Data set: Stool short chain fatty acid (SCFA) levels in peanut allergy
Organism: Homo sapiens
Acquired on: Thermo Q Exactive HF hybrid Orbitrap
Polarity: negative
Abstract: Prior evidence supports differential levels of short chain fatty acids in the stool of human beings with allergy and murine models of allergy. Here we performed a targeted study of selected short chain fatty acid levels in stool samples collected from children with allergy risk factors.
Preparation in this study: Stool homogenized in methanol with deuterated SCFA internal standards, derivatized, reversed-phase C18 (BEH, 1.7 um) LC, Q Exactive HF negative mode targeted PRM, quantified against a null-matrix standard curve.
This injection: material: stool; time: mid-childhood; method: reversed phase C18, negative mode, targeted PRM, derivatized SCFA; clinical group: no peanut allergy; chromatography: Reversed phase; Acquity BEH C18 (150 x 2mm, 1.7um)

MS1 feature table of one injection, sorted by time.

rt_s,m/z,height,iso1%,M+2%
304,423.8440,6.1e3,-,-
304,174.9138,2.2e4,-,-
304,199.8991,1.3e4,-,-
304,334.1166,1.2e4,-,-
304,318.9528,5.5e3,-,-
305,166.0133,6.5e3,-,-
305,250.9161,6.1e3,-,-
305,345.8649,5.9e3,-,-
305,235.8621,1.7e4,-,-
305,365.8900,1.2e4,-,-
305,234.7617,6.8e3,-,-
305,270.9490,5.9e3,-,-
305,172.9575,5.7e3,-,-
305,362.9417,5.3e3,-,-
306,228.9637,6.9e3,-,-
306,250.8844,6.5e3,-,-
306,305.8612,7.8e3,-,-
306,271.9249,6.9e3,-,-
306,228.9942,6.8e3,-,-
306,162.9819,5.7e3,-,-
306,318.8755,5.2e3,-,-
306,174.9153,2.2e4,-,-
306,168.9055,8.5e3,-,-
306,155.0343,5.4e3,-,-
307,278.9716,7.2e3,-,-
307,464.8796,6.3e3,-,-
307,323.1004,5.5e3,-,-
307,196.9435,5.5e3,-,-
307,339.9125,8.6e3,-,-
307,400.9102,7.7e3,-,-
307,283.9548,6.0e3,-,-
307,181.9467,5.6e3,-,-
307,292.8708,5.6e3,-,-
307,423.8439,5.5e3,-,-
307,401.8830,5.3e3,-,-
307,177.9518,6.4e3,-,-
308,359.8533,6.8e3,-,-
308,220.9129,6.0e3,-,-
308,199.8992,1.3e4,-,-
308,228.9030,8.3e3,-,-
308,180.9307,7.0e3,-,-
308,175.1162,6.9e3,-,-
308,248.9098,6.1e3,-,-
308,352.9201,5.9e3,-,-
308,183.9128,8.0e3,-,-
308,354.8965,7.3e3,-,-
308,257.8197,5.3e3,-,-
309,235.9906,1.8e4,-,-
309,226.9114,6.9e3,-,-
309,243.0107,6.8e3,-,-
309,222.8860,5.9e3,-,-
309,154.9459,5.8e3,-,-
309,364.9730,9.6e3,-,-
309,228.9637,6.8e3,-,-
309,311.8525,6.7e3,-,-
309,168.9197,5.2e3,-,-
309,359.9700,3.4e4,-,-
309,265.0859,3.2e4,-,-
309,166.9262,3.1e4,-,-
309,396.9544,2.0e4,-,-
309,394.0406,2.0e4,-,-
309,361.9678,1.9e4,-,-
309,387.9444,1.5e4,-,-
309,416.0447,1.4e4,-,-
309,196.9467,1.2e4,-,-
309,399.9702,1.1e4,-,-
309,260.9206,5.3e3,-,-
310,397.9730,2.9e4,-,-
310,199.8992,1.7e4,-,-
310,383.0289,1.6e4,-,-
310,332.0640,1.5e4,-,-
310,465.9607,1.3e4,-,-
310,302.0562,1.1e4,-,-
310,383.0086,9.0e3,-,-
310,333.0960,7.7e3,-,-
310,161.8935,6.3e3,-,-
310,383.0385,5.7e3,-,-
310,417.0179,5.5e3,-,-
310,189.0165,5.4e3,-,-
310,389.0256,3.3e4,-,-
310,363.0043,2.2e4,-,-
310,361.0563,1.7e4,-,-
310,365.0044,1.6e4,-,-
310,389.9415,1.2e4,-,-
310,181.0160,1.2e4,-,-
310,406.0066,1.2e4,-,-
310,432.9920,9.5e3,-,-
310,189.0529,8.5e3,-,-
310,345.0033,5.9e3,-,-
310,381.0154,5.6e3,-,-
310,454.0077,5.2e3,-,-
310,430.9917,2.1e4,-,-
310,347.1116,1.8e4,-,-
310,457.9845,1.4e4,-,-
310,457.0133,1.1e4,-,-
310,391.0228,1.1e4,-,-
310,375.0931,1.0e4,-,-
310,450.9963,9.7e3,-,-
310,185.0428,8.4e3,-,-
310,367.0000,7.6e3,-,-
310,226.9000,7.1e3,-,-
310,166.0139,7.0e3,-,-
310,367.0434,1.5e4,-,-
310,404.0076,9.8e3,-,-
310,271.9249,8.1e3,-,-
310,318.9528,7.8e3,-,-
310,226.8999,7.4e3,-,-
310,369.0405,5.7e3,-,-
311,300.0592,1.9e4,-,-
311,350.1478,1.1e4,-,-
311,344.9797,8.3e3,-,-
311,327.0723,7.7e3,-,-
311,390.0290,5.9e3,-,-
311,271.9025,5.7e3,-,-
311,226.1106,5.7e3,-,-
311,409.0109,7.9e3,-,-
311,361.9813,7.9e3,-,-
311,246.8866,7.0e3,-,-
311,304.1425,6.9e3,-,-
311,400.9495,1.0e4,-,-
311,367.1378,7.4e3,-,-
311,261.0636,6.9e3,-,-
311,343.0054,6.8e3,-,-
311,451.0164,6.5e3,-,-
311,392.7814,6.0e3,-,-
311,174.9965,2.5e4,-,-
311,339.9125,1.3e4,-,-
311,207.0511,6.1e3,-,-
312,255.8225,7.5e3,-,-
312,207.9760,7.2e3,-,-
312,237.9078,6.5e3,-,-
312,155.0707,6.3e3,-,-
312,228.9637,6.3e3,-,-
312,363.9792,5.9e3,-,-
312,421.8432,7.9e3,-,-
312,161.8934,7.6e3,-,-
312,181.9265,7.2e3,-,-
312,228.9942,6.9e3,-,-
312,215.9265,5.6e3,-,-
312,283.9298,6.0e3,-,-
312,172.8675,8.9e3,-,-
312,174.9335,5.5e3,-,-
313,171.9405,7.4e3,-,-
313,166.9261,2.4e4,-,-
313,357.0849,1.0e4,-,-
313,168.9054,9.1e3,-,-
313,159.8862,8.0e3,-,-
313,392.8704,6.7e3,-,-
313,184.8893,6.3e3,-,-
313,438.8747,6.3e3,-,-
313,151.0394,7.5e3,-,-
313,300.9196,6.8e3,-,-
313,341.9062,5.3e3,-,-
314,199.8992,1.4e4,-,-
314,305.8612,6.1e3,-,-
314,464.8795,6.0e3,-,-
314,311.8524,5.2e3,-,-
314,251.0788,7.2e3,-,-
314,366.9314,6.1e3,-,-
314,414.8908,5.6e3,-,-
314,316.8971,7.6e3,-,-
314,263.8898,6.5e3,-,-
314,334.8812,6.3e3,-,-
314,332.9327,6.0e3,-,-
314,352.9200,5.9e3,-,-
314,192.9324,8.6e3,-,-
314,287.9132,7.1e3,-,-
314,398.8874,6.3e3,-,-
314,423.8439,5.4e3,-,-
315,463.8967,6.8e3,-,-
315,168.9053,7.2e3,-,-
315,174.9981,1.5e4,-,-
315,235.9927,9.9e3,-,-
315,181.0172,7.0e3,-,-
315,237.9563,5.9e3,-,-
316,420.2739,1.4e4,-,-
316,154.8978,1.1e4,-,-
316,232.7641,8.2e3,-,-
316,156.9151,7.3e3,-,-
316,198.9224,6.6e3,-,-
316,151.0118,6.3e3,-,-
316,392.7814,5.4e3,-,-
316,199.8991,1.5e4,-,-
316,168.0021,1.2e4,-,-
316,240.9249,5.4e3,-,-
316,226.9009,5.3e3,-,-
316,422.9459,6.3e3,-,-
316,220.9129,5.7e3,-,-
316,184.9500,5.6e3,-,-
316,166.0127,5.4e3,-,-
316,164.8949,5.4e3,-,-
316,185.0428,5.2e3,-,-
317,199.8993,1.3e4,-,-
317,310.8583,5.8e3,-,-
317,256.9375,5.7e3,-,-
317,168.9056,7.6e3,-,-
317,264.8728,5.5e3,-,-
317,320.8648,5.4e3,-,-
318,254.9419,8.2e3,-,-
318,335.1197,6.7e3,-,-
